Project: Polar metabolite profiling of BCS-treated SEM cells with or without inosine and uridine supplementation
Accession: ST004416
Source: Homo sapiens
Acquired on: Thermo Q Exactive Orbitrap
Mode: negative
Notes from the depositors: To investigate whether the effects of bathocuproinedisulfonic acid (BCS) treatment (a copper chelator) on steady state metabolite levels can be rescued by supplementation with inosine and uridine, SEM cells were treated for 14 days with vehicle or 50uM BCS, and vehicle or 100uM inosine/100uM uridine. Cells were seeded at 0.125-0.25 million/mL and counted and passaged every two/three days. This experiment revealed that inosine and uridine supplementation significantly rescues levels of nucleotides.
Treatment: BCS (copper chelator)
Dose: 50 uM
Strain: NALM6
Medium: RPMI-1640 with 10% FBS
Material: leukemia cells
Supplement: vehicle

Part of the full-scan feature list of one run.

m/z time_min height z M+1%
112.989 8.30 4.3e6 - -
113.026 8.32 7.2e6 - -
71.014 8.32 5.3e6 - -
253.002 8.32 2.7e6 - -
115.005 8.34 1.1e8 - -
175.043 8.34 3.4e6 - -
169.993 8.34 3.0e6 - -
174.996 8.34 2.6e6 - -
375.003 8.34 2.6e6 - -
175.003 8.36 5.4e6 - -
175.051 8.36 4.1e6 - -
175.048 8.36 4.0e6 - -
127.005 8.39 1.4e7 1 6
373.039 8.39 1.0e7 - -
83.014 8.39 2.2e6 - -
146.047 8.41 1.8e7 - -
174.964 8.41 1.5e7 - -
358.047 8.41 1.2e7 - -
175.008 8.41 7.3e6 - -
198.991 8.41 3.5e6 - -
176.021 8.41 3.0e6 - -
157.015 8.41 2.0e6 - -
175.019 8.43 5.1e7 1 18
175.011 8.43 7.0e6 - -
534.123 8.47 5.9e6 1 28
71.014 8.47 3.6e6 - -
128.037 8.49 8.7e6 1 6
146.047 8.51 4.9e7 1 5
175.041 8.51 4.8e6 - -
111.010 8.51 4.2e6 - -
129.021 8.53 1.5e7 - -
175.089 8.53 6.3e6 - -
182.010 8.55 3.6e6 - -
229.977 8.55 3.0e6 - -
390.081 8.55 2.3e6 - -
197.987 8.57 4.2e7 - -
155.000 8.57 4.0e6 - -
573.030 8.57 2.4e6 1 26
199.983 8.57 2.1e6 - -
277.056 8.59 6.5e6 - -
406.008 8.59 5.0e6 1 16
408.059 8.59 2.4e6 - -
321.046 8.59 2.2e6 - -
129.021 8.62 1.9e7 - -
138.021 8.64 2.7e6 - -
214.049 8.64 2.3e6 - -
304.061 8.68 2.3e7 1 10
307.065 8.68 3.7e6 1 11
174.966 8.68 3.1e6 - -
503.054 8.70 5.6e7 1 19
506.058 8.70 9.3e6 1 20
153.998 8.72 3.1e7 - -
75.009 8.74 3.3e6 - -
675.072 8.74 3.2e6 1 27
171.008 8.78 7.4e7 1 3
347.039 8.78 5.8e7 1 11
566.979 8.78 2.2e6 1 24
343.020 8.80 1.2e7 1 7
145.016 8.80 4.1e6 - -
363.033 8.80 3.6e6 1 12
94.981 8.81 3.4e6 - -
375.038 8.87 2.1e7 - -
435.078 8.87 1.0e7 1 17
75.009 8.87 7.7e6 - -
374.041 8.87 5.2e6 - -
75.009 8.91 5.6e6 - -
376.041 8.93 2.8e6 1 27
319.031 8.93 2.1e6 1 15
117.021 8.95 5.2e6 - -
313.044 8.97 2.0e6 1 11
393.048 8.99 1.0e7 1 16
395.968 8.99 8.0e6 1 7
175.019 8.99 6.5e6 - -
257.981 8.99 5.7e6 1 14
175.087 8.99 3.2e6 - -
392.052 8.99 2.7e6 - -
570.998 8.99 2.0e6 - -
99.009 9.01 3.4e6 - -
426.022 9.04 3.9e6 - -
367.052 9.08 2.5e7 1 14
385.062 9.10 1.7e7 1 13
339.057 9.10 7.9e6 1 11
117.021 9.12 3.4e7 1 5
426.955 9.12 9.5e6 1 16
365.053 9.12 2.1e6 1 14
164.058 9.12 2.1e6 - -
89.024 9.14 2.3e6 - -
83.014 9.16 2.2e6 - -
127.005 9.18 3.2e6 - -
87.009 9.22 3.0e7 - -
381.045 9.22 2.0e6 - -
99.009 9.24 9.1e6 1 4
341.073 9.24 4.0e6 1 16
191.021 9.26 1.3e8 1 7
409.043 9.26 5.0e7 1 14
209.031 9.26 4.6e7 - -
427.054 9.26 3.2e7 1 15
408.047 9.26 1.3e7 - -
165.042 9.26 1.0e7 1 7
390.036 9.26 5.3e6 - -
147.031 9.28 1.0e8 1 0
85.029 9.28 6.3e6 - -
130.024 9.28 4.4e6 1 5
71.014 9.28 2.3e6 - -
391.032 9.29 2.2e7 1 14
401.057 9.29 1.9e7 1 14
99.009 9.29 1.0e7 1 4
426.057 9.29 8.4e6 - -
101.025 9.29 7.5e6 - -
419.068 9.31 1.6e7 1 15
129.021 9.33 8.2e7 - -
87.009 9.33 3.3e7 1 4
111.010 9.33 1.5e7 1 6
383.047 9.33 1.3e7 - -
101.025 9.33 7.7e6 1 4
148.035 9.33 5.7e6 - -
210.034 9.33 3.1e6 - -
117.021 9.35 6.6e6 - -
75.009 9.37 1.3e7 - -
105.020 9.37 3.5e6 - -
145.016 9.41 6.8e6 - -
117.021 9.41 5.7e6 - -
85.029 9.41 5.6e6 - -
207.015 9.43 2.5e7 1 7
163.026 9.43 2.5e7 1 6
277.943 9.43 1.5e7 1 7
424.041 9.45 4.7e6 - -
425.038 9.47 1.8e7 - -
406.031 9.47 4.3e6 - -
407.027 9.49 1.6e7 1 14
127.005 9.53 2.5e6 - -
426.041 9.53 2.4e6 - -
259.022 9.56 2.4e6 1 8
245.971 9.60 3.7e6 1 9
96.970 9.62 7.7e6 - -
127.005 9.64 2.2e6 - -
94.981 9.70 3.9e6 - -
135.031 9.74 1.2e7 - -
133.016 9.76 6.3e7 1 4
105.020 9.76 9.9e6 1 3
115.005 9.76 6.6e6 1 5
395.027 9.76 6.4e6 1 13
377.017 9.76 5.4e6 1 12
351.038 9.76 4.3e6 1 13
333.027 9.76 4.3e6 1 12
275.021 9.76 2.5e6 1 10
349.022 9.78 6.1e6 1 12
319.012 9.78 4.2e6 1 10
177.005 9.78 2.3e6 1 7
179.057 9.80 1.7e7 1 7
94.981 9.84 3.7e6 - -
99.009 9.85 2.6e6 - -
393.012 9.91 8.4e6 1 13
392.016 9.91 2.2e6 - -
170.995 9.93 2.6e6 1 7
133.016 10.01 6.4e6 - -
135.031 10.03 4.2e8 - -
75.009 10.05 3.5e6 - -
437.018 10.05 3.3e6 1 18
117.021 10.07 2.9e6 - -
135.031 10.09 4.9e8 1 5
423.022 10.09 2.7e8 1 14
207.015 10.09 1.2e8 1 7
422.026 10.09 6.5e7 - -
415.037 10.09 4.8e6 - -
89.024 10.09 2.3e6 - -
135.026 10.13 3.4e6 - -
456.993 10.15 3.5e6 - -
135.026 10.16 2.9e6 - -
735.981 10.20 2.8e6 1 31
505.988 10.22 1.7e7 1 11
527.957 10.24 5.1e6 1 25
263.475 10.24 4.0e6 2 23
94.981 10.28 3.9e6 - -
379.033 10.30 1.2e7 1 14
378.036 10.30 3.1e6 - -
380.064 10.30 2.0e6 1 18
129.021 10.32 4.1e6 - -
362.041 10.32 2.1e6 - -
128.037 10.32 2.1e6 1 8
132.032 10.36 1.2e7 1 4
175.037 10.36 1.1e7 1 6
363.038 10.36 8.5e6 1 13
94.981 10.45 3.9e6 - -
119.000 10.51 5.2e6 - -
129.021 10.53 3.4e6 - -
468.066 10.53 3.1e6 1 16
119.000 10.59 8.2e6 1 3
335.006 10.63 8.3e6 1 9
334.010 10.63 2.0e6 - -
94.981 10.65 4.0e6 - -
335.043 10.79 5.4e6 1 13
94.981 10.82 3.9e6 - -
425.038 10.86 1.3e7 1 13
424.041 10.86 3.2e6 - -
267.036 10.86 2.9e6 - -
165.041 10.90 1.6e7 1 6
136.035 10.90 4.1e6 - -
209.031 10.92 9.6e6 1 7
427.054 10.92 2.2e6 1 12
88.988 10.94 4.0e7 - -
304.996 10.96 9.0e6 1 10
303.999 10.96 2.3e6 - -
88.988 10.98 5.8e7 - -
307.011 10.98 7.2e6 1 9
129.021 10.98 2.7e6 - -
88.988 11.04 6.1e7 1 2
220.940 11.04 9.6e6 - -
298.917 11.04 3.6e6 - -
148.956 11.04 2.7e6 1 2
133.016 11.10 1.9e6 - -
409.043 11.16 4.8e6 1 14
423.022 11.18 1.4e7 1 13
96.960 11.18 9.6e6 - -
422.026 11.18 3.9e6 - -
205.000 11.22 7.9e6 1 7
96.960 11.24 1.5e7 - -
194.928 11.28 8.4e6 - -
304.982 11.28 2.7e6 1 7
96.960 11.33 1.5e7 - -
94.981 11.33 3.8e6 - -
154.016 11.41 6.6e6 1 6
391.032 11.41 2.8e6 1 14
191.021 11.45 1.9e7 1 7
129.021 11.45 3.4e6 - -
111.010 11.47 2.1e6 - -
338.989 11.53 1.1e7 1 7
94.981 11.53 3.7e6 - -
362.041 11.63 2.1e6 - -
94.981 11.65 3.8e6 - -
363.038 11.67 8.6e6 1 13
129.021 11.67 3.1e6 - -
96.960 11.67 2.9e6 - -
344.977 11.69 2.2e6 1 10
381.048 11.73 1.8e7 - -
96.960 11.75 2.6e6 - -
106.997 11.77 4.3e6 - -
380.052 11.79 4.6e6 - -
382.052 11.79 2.4e6 1 25
304.079 11.83 2.3e6 - -
129.021 11.85 7.8e6 - -
155.001 11.85 6.3e6 1 6
197.997 11.87 3.4e6 - -
110.992 11.87 2.0e6 - -
106.997 11.88 7.9e6 - -
173.010 11.88 7.5e6 1 7
152.990 11.88 6.6e6 - -
122.992 11.88 2.8e6 1 11
108.005 11.88 2.4e6 - -
197.987 11.90 4.8e8 1 8
153.998 11.90 9.7e7 - -
155.994 11.90 4.4e6 1 10
151.995 11.90 2.7e6 1 6
124.000 11.92 1.4e7 1 6
110.992 11.92 1.9e6 1 10
106.997 11.96 6.4e6 1 9
197.980 11.96 3.2e6 - -
129.021 12.02 5.1e6 - -
213.982 12.04 7.5e6 1 9
135.031 12.12 2.6e6 - -
94.981 12.14 4.0e6 - -
427.054 12.20 2.0e6 1 15
116.984 12.28 1.1e7 1 3
337.041 12.28 6.1e6 1 12
521.983 12.42 2.4e6 1 12
361.041 12.42 2.3e6 - -
312.036 12.48 2.9e6 1 13
94.981 12.50 4.0e6 - -
189.005 12.58 1.1e7 1 7
198.005 12.58 5.1e6 1 7
347.026 12.69 2.0e7 1 13
94.981 12.69 3.9e6 - -
187.967 12.81 1.9e6 1 6
127.005 12.89 6.7e6 1 6
337.041 13.05 8.8e6 1 12
320.062 13.13 7.3e6 1 12
302.052 13.13 3.3e6 1 11
289.020 13.29 3.8e6 - -
347.026 13.73 9.4e6 1 13
94.981 13.83 3.8e6 - -
94.981 13.95 3.7e6 - -
173.105 13.97 7.8e6 1 7
94.981 14.28 3.9e6 - -
410.960 15.10 4.1e7 1 16
94.981 15.10 3.8e6 - -
94.981 15.26 3.7e6 - -
94.981 15.44 3.9e6 - -
94.981 15.73 3.7e6 - -
94.981 15.81 3.7e6 - -
94.981 16.21 3.7e6 - -
94.981 16.65 3.8e6 - -
94.981 17.04 3.8e6 - -
